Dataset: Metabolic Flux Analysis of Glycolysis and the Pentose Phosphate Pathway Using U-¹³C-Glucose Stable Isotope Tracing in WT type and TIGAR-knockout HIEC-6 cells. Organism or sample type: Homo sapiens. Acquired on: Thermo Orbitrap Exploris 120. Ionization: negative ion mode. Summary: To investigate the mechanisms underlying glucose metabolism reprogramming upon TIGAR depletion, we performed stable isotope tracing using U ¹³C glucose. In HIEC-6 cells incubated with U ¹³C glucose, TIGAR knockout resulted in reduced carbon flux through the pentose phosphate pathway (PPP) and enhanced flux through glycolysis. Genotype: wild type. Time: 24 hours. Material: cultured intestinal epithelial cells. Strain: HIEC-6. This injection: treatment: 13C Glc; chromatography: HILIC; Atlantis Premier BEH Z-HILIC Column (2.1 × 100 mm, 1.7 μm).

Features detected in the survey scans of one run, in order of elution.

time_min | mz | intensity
4.61 | 402.1646 | 7.2e5
4.61 | 152.9958 | 7.0e5
4.61 | 737.2258 | 4.3e5
4.61 | 216.0990 | 4.1e5
4.61 | 399.0050 | 3.0e5
4.61 | 576.2296 | 2.7e5
4.61 | 234.9990 | 2.4e5
4.61 | 156.0059 | 2.1e5
4.61 | 253.0094 | 2.0e5
4.61 | 295.1024 | 2.0e5
4.62 | 398.1197 | 1.3e6
4.62 | 201.0711 | 1.1e6
4.62 | 299.0971 | 1.0e6
4.62 | 195.0510 | 9.3e5
4.62 | 480.1228 | 5.7e5
4.62 | 171.0064 | 5.3e5
4.62 | 401.1298 | 4.0e5
4.62 | 209.1547 | 4.0e5
4.62 | 655.2226 | 3.6e5
4.62 | 175.0724 | 3.2e5
4.62 | 259.0910 | 2.9e5
4.62 | 375.1537 | 2.6e5
4.62 | 137.0357 | 2.4e5
4.62 | 178.0721 | 2.2e5
4.62 | 658.2326 | 2.1e5
4.62 | 378.1518 | 1.5e6
4.62 | 170.0572 | 1.4e6
4.62 | 89.0244 | 8.9e5
4.62 | 114.0197 | 7.4e5
4.62 | 165.0404 | 6.0e5
4.62 | 573.2195 | 6.0e5
4.62 | 562.1260 | 4.9e5
4.62 | 72.0091 | 4.7e5
4.62 | 78.9590 | 4.5e5
4.62 | 168.0431 | 4.1e5
4.62 | 119.0543 | 2.4e5
4.62 | 388.1490 | 2.4e5
4.62 | 308.0980 | 2.3e5
4.62 | 819.2285 | 2.3e5
4.62 | 271.0009 | 6.5e5
4.62 | 384.1719 | 5.9e5
4.62 | 186.0382 | 4.0e5
4.62 | 95.0251 | 2.9e5
4.62 | 285.0816 | 2.6e5
4.62 | 102.0561 | 2.5e5
4.63 | 213.0493 | 2.2e5
4.63 | 245.0755 | 2.0e6
4.63 | 364.1482 | 3.2e5
4.64 | 361.1381 | 1.1e6
4.64 | 291.0633 | 2.6e5
4.64 | 281.0867 | 1.3e6
4.64 | 72.0091 | 1.3e6
4.65 | 107.0453 | 5.2e5
4.65 | 201.0493 | 2.6e5
4.65 | 232.0570 | 3.2e5
4.65 | 268.0415 | 3.0e5
4.65 | 161.9356 | 2.1e5
4.66 | 234.0700 | 8.7e5
4.66 | 144.0278 | 4.5e5
4.66 | 220.9740 | 4.2e5
4.66 | 395.0660 | 2.5e5
4.66 | 265.9954 | 3.5e5
4.66 | 219.9762 | 4.4e5
4.66 | 115.9208 | 3.8e5
4.66 | 264.9976 | 3.8e5
4.66 | 144.9441 | 3.5e5
4.66 | 559.0721 | 3.3e5
4.66 | 522.0905 | 2.6e5
4.66 | 446.1515 | 2.6e5
4.67 | 458.1918 | 1.2e6
4.67 | 477.0691 | 4.0e5
4.67 | 118.9269 | 3.2e5
4.67 | 350.0445 | 3.9e5
4.68 | 186.0384 | 2.1e6
4.68 | 114.9493 | 6.5e5
4.68 | 161.9939 | 5.7e5
4.68 | 100.9336 | 5.1e5
4.68 | 192.9114 | 4.9e5
4.68 | 134.8947 | 3.4e5
4.68 | 353.1492 | 2.9e5
4.68 | 156.9446 | 2.6e5
4.68 | 232.9247 | 2.3e5
4.68 | 201.0255 | 8.0e5
4.68 | 154.9474 | 6.1e5
4.68 | 514.0506 | 3.7e5
4.68 | 641.0750 | 2.2e5
4.68 | 196.9047 | 2.0e5
4.69 | 389.1259 | 3.3e5
4.69 | 596.0538 | 2.6e5
4.69 | 172.9579 | 4.5e5
4.69 | 432.0476 | 4.0e5
4.70 | 160.9355 | 1.4e6
4.70 | 176.8953 | 4.9e5
4.70 | 273.8831 | 3.5e5
4.70 | 142.9249 | 3.4e5
4.70 | 272.8832 | 1.7e6
4.70 | 192.9114 | 6.3e5
4.70 | 114.9493 | 5.6e5
4.70 | 105.0388 | 4.1e5
4.71 | 195.9058 | 1.8e6
4.71 | 236.9528 | 8.1e5
4.71 | 118.9269 | 5.5e5
4.71 | 633.0354 | 2.5e5
4.71 | 314.9302 | 2.4e5
4.71 | 146.9660 | 2.1e5
4.71 | 117.9287 | 2.0e6
4.71 | 114.9341 | 9.6e5
4.71 | 201.0255 | 8.1e5
4.71 | 238.9128 | 4.5e5
4.71 | 480.9850 | 2.5e5
4.71 | 410.9873 | 2.2e5
4.72 | 161.0455 | 5.7e5
4.72 | 266.9090 | 2.3e5
4.72 | 217.0298 | 2.2e5
4.72 | 278.9814 | 1.2e6
4.72 | 172.1091 | 8.0e5
4.72 | 215.0329 | 6.7e5
4.73 | 159.9392 | 8.9e5
4.73 | 199.0917 | 8.9e5
4.73 | 239.0773 | 6.2e5
4.73 | 180.0777 | 9.1e5
4.73 | 286.1240 | 6.3e5
4.73 | 162.0682 | 3.9e5
4.73 | 566.0935 | 2.7e5
4.73 | 308.0987 | 2.5e5
4.74 | 402.0870 | 3.2e5
4.74 | 626.1139 | 2.0e5
4.74 | 104.0353 | 1.8e6
4.74 | 274.0576 | 5.8e5
4.74 | 544.1113 | 3.5e5
4.74 | 783.1991 | 2.7e5
4.74 | 393.1503 | 2.6e5
4.74 | 253.1446 | 2.4e5
4.75 | 134.8947 | 1.1e6
4.75 | 114.9493 | 7.1e5
4.75 | 619.1933 | 7.0e5
4.75 | 462.1082 | 5.0e5
4.75 | 701.1962 | 4.5e5
4.75 | 334.0353 | 3.8e5
4.75 | 511.1068 | 2.4e5
4.75 | 216.3132 | 2.3e5
4.75 | 220.0702 | 2.2e5
4.75 | 199.0724 | 1.9e6
4.75 | 490.1291 | 6.3e5
4.75 | 776.2783 | 4.4e5
4.75 | 559.1721 | 2.1e5
4.76 | 314.0298 | 1.2e6
4.76 | 238.0809 | 1.0e6
4.76 | 380.1051 | 6.7e5
4.76 | 320.0840 | 6.7e5
4.76 | 199.0855 | 5.7e5
4.76 | 858.2810 | 2.9e5
4.76 | 113.0721 | 2.8e5
4.76 | 215.8837 | 2.6e5
4.76 | 415.0406 | 2.1e5
4.76 | 112.0517 | 2.1e5
4.76 | 694.2753 | 1.6e6
4.76 | 537.1903 | 1.2e6
4.76 | 317.0239 | 1.9e6
4.76 | 491.1202 | 1.7e6
4.76 | 332.0399 | 1.4e6
4.76 | 333.0376 | 6.5e5
4.76 | 651.1774 | 5.8e5
4.76 | 173.1125 | 5.4e5
4.76 | 856.3275 | 5.0e5
4.76 | 933.3631 | 4.9e5
4.76 | 280.0031 | 4.0e5
4.76 | 216.3149 | 3.5e5
4.76 | 155.0826 | 3.3e5
4.76 | 653.1729 | 3.0e5
4.76 | 356.0166 | 3.0e5
4.76 | 215.8861 | 2.9e5
4.76 | 433.2053 | 2.8e5
4.76 | 109.0408 | 2.7e5
4.76 | 258.1095 | 2.5e5
4.76 | 478.0769 | 2.5e5
4.76 | 101.0608 | 2.3e5
4.76 | 484.0982 | 2.2e5
4.76 | 620.1965 | 2.2e5
4.76 | 379.1485 | 2.2e5
4.77 | 623.2600 | 1.2e6
4.77 | 617.2400 | 9.4e5
4.77 | 460.1549 | 9.0e5
4.77 | 383.1685 | 8.6e5
4.77 | 657.1978 | 6.2e5
4.77 | 88.0404 | 5.2e5
4.77 | 242.1147 | 3.9e5
4.77 | 862.3478 | 3.1e5
4.77 | 705.2630 | 2.5e5
4.77 | 471.1610 | 2.3e5
4.77 | 466.1749 | 8.7e5
4.77 | 214.0486 | 2.4e5
4.77 | 699.2425 | 2.4e5
4.77 | 260.1162 | 2.1e5
4.77 | 548.1781 | 2.0e5
4.78 | 484.0896 | 3.8e5
4.78 | 276.0546 | 2.6e5
4.78 | 542.1579 | 2.2e5
4.79 | 168.9894 | 6.0e5
4.79 | 569.2519 | 3.7e5
